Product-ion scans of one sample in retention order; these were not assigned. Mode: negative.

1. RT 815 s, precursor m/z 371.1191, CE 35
118.9847;2 129.1521;3 130.9338;2 140.8958;5 163.0112;8 179.0099;100 181.0930;2 191.0411;15 284.1597;3 295.1507;5 321.2771;4 339.0687;16 352.7234;2 353.3687;6

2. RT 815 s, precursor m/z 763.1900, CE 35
227.8808;10 345.1451;10 346.1808;36 406.0187;23 407.1896;11 421.0028;100 531.7016;11 571.2569;13 583.2883;16 598.0704;11 627.3538;18 665.2505;37 733.4698;13 745.1721;14

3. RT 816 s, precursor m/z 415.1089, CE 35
190.7844;100 259.1359;14 283.1398;29 397.0724;96 398.4732;9

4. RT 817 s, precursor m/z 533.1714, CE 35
191.0677;100

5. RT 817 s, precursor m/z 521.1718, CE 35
178.9337;100 329.0182;12 345.4102;31

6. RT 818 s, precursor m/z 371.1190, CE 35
141.1879;3 161.0131;4 162.8565;3 179.0772;100 181.1927;2 191.1140;22 206.9108;3 303.1597;1 321.2372;8 339.2692;5 353.2603;1

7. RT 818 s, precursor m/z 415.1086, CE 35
191.1376;100 335.0159;29 351.0518;23 397.2402;41

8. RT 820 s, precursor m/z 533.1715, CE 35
191.0229;100

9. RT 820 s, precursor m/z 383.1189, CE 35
190.9953;100

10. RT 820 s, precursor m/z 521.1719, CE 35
179.1918;48 314.9908;42 342.2225;25 345.0514;61 422.9459;100 504.0760;82

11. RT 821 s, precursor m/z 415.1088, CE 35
154.9021;7 191.1095;100 252.9308;26 311.0221;10 341.2256;7 371.2298;9 396.9926;31

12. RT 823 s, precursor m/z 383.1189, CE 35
191.0965;100

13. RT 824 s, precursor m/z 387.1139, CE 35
341.1514;100

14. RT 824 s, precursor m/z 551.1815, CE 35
209.1553;100 371.2977;20

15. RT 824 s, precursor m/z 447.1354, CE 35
250.7211;33 341.2872;100 342.2980;19 428.2737;99 429.6646;10

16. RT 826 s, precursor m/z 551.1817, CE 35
209.0579;100

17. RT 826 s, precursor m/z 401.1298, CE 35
166.9433;21 196.8592;10 209.0623;98 358.0428;48 373.0852;17 383.1856;100 385.7347;20

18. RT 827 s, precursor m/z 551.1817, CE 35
209.0516;100 210.0894;66 302.3058;1

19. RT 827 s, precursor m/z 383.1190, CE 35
191.0972;100 364.9292;3

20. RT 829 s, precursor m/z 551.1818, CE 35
209.0981;100

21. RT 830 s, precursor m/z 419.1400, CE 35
208.9744;100 243.1396;1 401.0040;2

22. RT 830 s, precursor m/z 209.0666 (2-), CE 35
70.9893;2 82.9684;1 84.9297;10 86.8895;11 88.9069;1 97.0152;3 98.9780;4 110.9826;17 114.9277;5 128.9165;100 140.9928;7 158.9392;54 190.9274;3

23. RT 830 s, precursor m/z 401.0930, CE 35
191.1873;1 209.1042;100 383.0526;2

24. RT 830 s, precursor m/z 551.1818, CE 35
208.9756;100 210.0632;73 302.7278;24 428.0344;28 437.2263;15

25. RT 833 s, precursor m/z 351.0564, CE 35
114.9881;2 132.9247;2 174.9550;100

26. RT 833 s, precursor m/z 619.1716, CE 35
317.0914;2 321.2403;2 411.2339;5 429.2963;88 439.2087;1 453.3461;5 471.3470;35 507.3655;1 525.2900;11 543.2930;56 569.2308;6 575.2358;5 587.3345;100 601.3542;27

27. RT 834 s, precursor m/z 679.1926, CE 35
264.8755;26 301.1048;15 353.3226;5 408.2208;54 502.5195;11 550.2407;57 617.2241;14 661.3766;100

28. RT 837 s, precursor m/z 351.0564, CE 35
115.0608;30 132.8686;32 158.1240;15 158.8994;8 173.0911;29 175.0354;100 192.9512;45 221.1833;41 222.2540;8 231.2438;10 264.0663;34 306.1824;19 322.2155;15 333.0391;68

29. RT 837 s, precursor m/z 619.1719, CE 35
317.1481;2 361.2239;2 393.2803;4 411.2769;5 429.2257;89 453.2876;7 471.3016;30 511.1923;2 525.2476;8 543.3539;50 569.3531;4 575.4304;3 587.3168;100 601.2673;26

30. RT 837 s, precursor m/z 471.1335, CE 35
175.0235;100 188.8516;2 215.0856;3 249.0591;1 253.9198;3 289.0142;1 295.0751;17 321.3438;5 337.2449;4 341.0201;5 356.2888;3 361.0730;1 411.2278;22 453.2319;7

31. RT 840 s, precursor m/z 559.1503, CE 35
175.1333;70 347.0948;100 413.0208;46 541.3745;59

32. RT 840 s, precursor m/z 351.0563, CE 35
114.8659;27 132.8980;35 172.0942;28 174.9745;100 212.9698;18 234.9087;50 274.3163;16 280.0464;13 307.0126;19 317.1924;15 332.0782;12 333.1409;19 334.2670;13 336.1107;43

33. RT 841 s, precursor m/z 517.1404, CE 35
314.8691;84 499.1562;100

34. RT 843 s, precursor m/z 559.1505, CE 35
175.0148;10 194.9691;10 209.1410;7 210.0211;22 290.9845;11 334.9794;19 347.2051;100 349.1498;14 383.1575;37 397.0492;7 415.3828;99 416.2147;27 436.8105;35 528.3160;11

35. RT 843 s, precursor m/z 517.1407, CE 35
271.1767;48 307.0925;57 328.3622;28 400.9491;41 417.4132;17 437.3035;20 453.1195;100 473.5394;80

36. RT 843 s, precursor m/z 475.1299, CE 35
132.9811;40 175.1696;18 259.1917;18 299.2076;100 306.2079;12 310.1810;16 312.1835;14 337.1047;32 338.3550;12 341.2968;13 431.3062;59 442.1709;14 456.4660;74 457.2353;43

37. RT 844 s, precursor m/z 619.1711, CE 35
317.1671;4 361.3256;2 393.3050;2 411.1119;5 429.2328;93 453.2333;7 471.2956;28 493.2739;2 525.3382;7 543.2580;51 569.1633;3 575.2870;5 587.2943;100 601.1956;27

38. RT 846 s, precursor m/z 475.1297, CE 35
132.9670;49 174.8022;18 261.2174;17 299.0801;34 306.0942;12 324.3622;11 337.1555;19 385.3469;24 387.2244;20 403.3095;28 431.2360;14 439.2253;32 456.0848;100 457.4102;30

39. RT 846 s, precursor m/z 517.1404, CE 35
175.1078;30 251.8031;30 299.2707;10 331.1936;7 367.3578;49 382.9525;61 430.3856;32 458.1580;17 499.4601;100

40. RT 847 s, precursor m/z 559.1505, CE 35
175.0151;55 252.2258;3 293.2418;3 346.2101;16 346.8304;7 355.3058;7 383.2162;100 385.3515;3 409.3798;5 424.9517;6 473.2214;4 511.3783;30 527.1965;3 541.4129;25

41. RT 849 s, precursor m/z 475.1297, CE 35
299.0951;86 327.1042;24 330.2404;34 333.1918;51 341.3738;28 343.3069;35 355.1525;27 371.1997;32 387.1029;23 429.3011;28 431.3135;100 433.0963;19 456.2524;56 457.4052;92

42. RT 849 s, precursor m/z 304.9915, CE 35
115.0333;7 132.9242;100

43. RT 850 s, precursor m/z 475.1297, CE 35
188.0260;1 203.1360;2 273.2024;5 300.1659;4 325.2052;2 342.2610;3 355.9272;1 371.2329;3 372.1098;2 386.4065;1 389.1986;100 457.2892;3 458.1926;4 467.1017;2

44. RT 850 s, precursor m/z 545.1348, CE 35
203.0110;100 207.1253;15 262.2217;23 322.9314;30 367.3737;20 369.1689;54 415.9517;12 422.9890;13 440.0645;8 441.2122;14 459.1917;16 483.6565;10 504.8018;10 527.3906;30

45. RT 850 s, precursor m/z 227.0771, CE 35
181.0057;100

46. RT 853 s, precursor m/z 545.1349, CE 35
178.0263;6 203.1149;100 341.2010;8 369.1411;46 411.0698;4 508.6837;5 527.0333;36

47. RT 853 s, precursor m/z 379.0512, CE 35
132.9545;1 203.0688;100 271.0227;3 319.0800;4 321.8604;1 335.2495;1 341.1629;3

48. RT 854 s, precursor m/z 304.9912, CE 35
114.9154;8 132.9521;100

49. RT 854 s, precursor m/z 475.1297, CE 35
133.9202;2 203.1011;1 233.9895;3 240.9215;5 273.3057;2 300.0814;2 325.1403;4 342.0638;3 389.2154;100 414.1235;3 429.0566;3 439.9918;1 457.4015;3 458.2125;4

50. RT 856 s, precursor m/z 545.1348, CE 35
203.0490;100 300.1239;3 321.3350;4 361.3099;12 411.4169;3 433.3380;7 441.3543;7 503.4550;3 527.8056;5

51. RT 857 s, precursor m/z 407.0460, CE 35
203.1446;100 216.0251;10 233.2320;22 257.0893;5 273.0703;41 319.2205;8 371.3905;11 388.3712;11 389.2003;76

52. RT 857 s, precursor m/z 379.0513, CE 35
133.0632;1 203.0671;100 204.9379;3 241.2379;1 243.0953;3 306.1768;2 319.0302;7 341.1587;2

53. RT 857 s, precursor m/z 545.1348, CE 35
204.1401;100 227.1241;6 342.0526;59 371.1566;22 389.2242;18 414.2652;22 430.4736;17 499.7643;17 528.7072;42

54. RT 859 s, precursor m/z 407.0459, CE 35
202.9551;100

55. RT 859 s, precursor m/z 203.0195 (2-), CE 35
68.9627;37 72.9224;10 78.9072;4 84.8986;3 86.9142;15 96.9784;100 98.8956;4 110.8981;4 114.8984;35 116.9955;7 129.0017;11 140.9575;81 158.9736;12 184.9856;11

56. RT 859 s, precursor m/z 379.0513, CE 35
203.0788;100 205.0576;1 206.0287;1 230.7842;3 291.1561;2 306.0577;2 341.1166;6 347.1096;3 361.1073;4

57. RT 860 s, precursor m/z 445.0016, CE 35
202.9957;100 241.0009;1

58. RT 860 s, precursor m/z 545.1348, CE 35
203.1062;100 204.1478;95 208.0916;25 341.7116;12 359.8758;25 370.0453;40 430.2250;45 447.8846;40 527.3282;22

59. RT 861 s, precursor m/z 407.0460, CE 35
202.9965;100

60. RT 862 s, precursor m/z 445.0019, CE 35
202.9903;100

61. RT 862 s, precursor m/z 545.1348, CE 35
202.8903;57 303.0238;100 340.8986;13 342.0700;30 353.8701;9 430.5110;52 447.9502;54 450.1356;65 502.0159;12

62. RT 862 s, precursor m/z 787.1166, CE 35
314.9698;3 322.1111;3 383.2008;2 427.0742;24 445.1177;100 483.0884;2 490.1768;5 521.2729;6 545.2321;9 583.3943;2 607.0475;4 615.8561;5 629.4892;4 769.1994;12

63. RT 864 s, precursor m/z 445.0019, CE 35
202.9979;100

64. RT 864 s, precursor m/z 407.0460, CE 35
202.9986;100 203.9844;99 272.8361;5 274.0582;1 304.2833;4 364.1522;5 371.0411;3 390.2562;8

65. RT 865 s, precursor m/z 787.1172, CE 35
240.9659;10 296.9156;2 383.0348;21 409.2327;2 427.0015;17 445.0090;100 537.3159;3 583.1479;25 597.4244;2 683.2009;5 698.9270;2 709.3199;6 769.0359;14

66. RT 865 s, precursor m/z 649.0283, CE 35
203.2327;7 329.0667;4 344.9357;6 379.0526;3 385.3959;8 427.0262;16 445.0424;100 472.4144;7 473.2396;4 503.0502;8 514.8315;5 519.8926;3 569.3649;7 631.3182;5

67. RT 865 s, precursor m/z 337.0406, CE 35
112.9382;1 129.0288;1 156.9976;3 169.1249;2 175.0038;2 277.0875;100

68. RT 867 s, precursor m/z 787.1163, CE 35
256.1525;4 315.0674;12 383.0761;4 426.9937;21 445.1555;100 499.1440;3 521.1222;4 545.4927;9 571.0844;3 583.5143;3 616.6875;4 700.2148;5 722.6041;4 769.1907;6

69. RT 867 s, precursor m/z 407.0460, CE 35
190.9807;1 203.0385;100 204.0717;76 210.0312;1 258.3033;2 269.2049;1 272.7810;8 287.8912;1 306.1431;3 326.9153;3 353.1636;3 374.2896;2 388.9736;6 390.0890;2

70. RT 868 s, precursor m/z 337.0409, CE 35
126.9061;1 156.9300;1 247.0478;1 277.0675;100

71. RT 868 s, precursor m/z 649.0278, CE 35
323.2591;22 342.3373;40 413.3836;18 427.0393;25 444.7474;100 445.3919;52 473.2378;17 514.4654;22 515.0862;50 516.3483;17 569.4249;18 588.0842;39 630.3867;21 631.3370;31

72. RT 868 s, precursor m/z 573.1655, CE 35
242.9670;39 331.1681;41 365.3881;33 386.8846;73 401.1797;100 428.4026;27 430.9900;54 439.0077;16 443.3113;74 469.4573;15 491.2391;28 537.7407;33 555.4089;12

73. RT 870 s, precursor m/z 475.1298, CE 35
132.8848;100 203.1858;25 229.2906;17 253.9757;13 270.1129;12 299.1003;9 385.2822;22 408.2554;21 409.1398;21 431.3583;20 455.3744;14 456.2497;39 457.5328;16 458.3333;11

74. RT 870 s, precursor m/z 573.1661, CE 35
291.0803;61 330.9595;23 361.2245;12 382.4583;89 400.9933;46 401.9041;21 431.0743;100 438.9911;33 444.2745;50 458.3277;18 468.9938;47 474.2458;7 483.0948;6 555.1774;32

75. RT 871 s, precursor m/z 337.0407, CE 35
112.9218;2 157.0675;2 168.9361;2 175.0998;1 203.0579;2 277.0927;100 319.1710;2

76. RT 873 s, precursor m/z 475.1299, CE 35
132.9818;97 183.0289;14 202.9102;31 233.0403;11 283.0177;9 315.2200;19 333.2382;18 341.0763;71 412.9814;10 429.7431;22 431.2014;9 455.2232;32 457.2656;100 458.4077;12

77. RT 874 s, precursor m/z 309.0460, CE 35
114.9599;5 132.9255;91 173.0485;5 175.0534;16 192.9711;4 256.1277;1 272.3106;2 289.8982;2 291.0759;100

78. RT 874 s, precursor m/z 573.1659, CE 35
175.1408;13 291.0262;30 331.1048;29 361.1525;13 397.1575;15 401.1263;38 411.1009;18 438.9790;100 469.0543;19 475.2149;25 501.1488;27 537.6303;30 555.3144;13 556.3503;14

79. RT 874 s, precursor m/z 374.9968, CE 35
114.9952;1 132.8898;17 202.9970;100 240.9653;5 356.9872;1

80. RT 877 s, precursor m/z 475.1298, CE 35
132.9539;91 193.0515;17 299.0659;46 303.2301;21 340.9922;41 344.9212;13 371.1414;53 385.2874;100 399.1440;28 400.2262;43 408.8118;16 431.2278;66 455.2845;12 457.4407;46

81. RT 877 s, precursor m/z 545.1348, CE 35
203.0556;100 373.1103;4 429.4019;18 445.1933;4 513.2191;8 527.4968;44

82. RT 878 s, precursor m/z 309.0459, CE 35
114.9240;6 132.9974;100 173.0137;5 174.9901;16 254.1020;1 272.2780;1 291.0986;53

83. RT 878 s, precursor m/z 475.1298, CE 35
240.9213;10 273.0955;9 291.1948;20 300.0190;21 325.0907;22 341.0171;20 342.2430;28 361.3915;13 367.4131;8 378.4172;19 389.1957;100 416.1017;8 419.3798;13 458.3792;23

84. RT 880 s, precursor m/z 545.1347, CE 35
174.9229;7 203.0385;100 211.0458;9 241.2245;7 333.3323;7 362.1015;7 369.0593;8 372.9890;17 399.1468;9 403.3703;15 447.1700;30 473.0676;14 480.9252;10 527.3094;15

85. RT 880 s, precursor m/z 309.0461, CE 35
114.8709;5 132.9975;100 172.9674;4 174.9724;21 193.0120;1 271.9667;1 273.2390;1 290.9727;74

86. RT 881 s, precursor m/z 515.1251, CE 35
381.1252;100 417.1964;35 443.7928;21 497.5131;66

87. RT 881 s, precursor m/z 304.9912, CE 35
114.9833;8 132.9146;100

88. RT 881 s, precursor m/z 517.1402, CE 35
175.0324;6 254.2439;10 271.8069;6 277.0593;8 325.1840;19 337.2588;9 342.9724;13 368.8789;7 383.0668;100 413.4256;11 419.1298;20 427.0333;27 443.2960;25 499.2967;31

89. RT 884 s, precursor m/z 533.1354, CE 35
172.8578;13 191.0507;100 193.1743;3 306.9661;16 309.1359;3 328.0940;6 399.2540;2 429.2554;2 489.4385;32 515.3802;25

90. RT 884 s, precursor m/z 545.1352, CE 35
174.9369;35 203.1393;87 233.1040;64 333.2176;51 353.0560;36 373.0355;14 383.0659;22 429.1209;47 456.9711;30 485.0464;44 527.3644;100

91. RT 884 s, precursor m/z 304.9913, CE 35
115.0026;7 132.9077;100

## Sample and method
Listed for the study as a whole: Petroselinum crispum, blank sample
Acquired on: LTQ-FT (Thermo Fisher Scientific)
This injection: cultivar: Paramount; treatment: cultivation shelf grown; organism: Petroselinum crispum
Study: LC-MS analysis of parsley
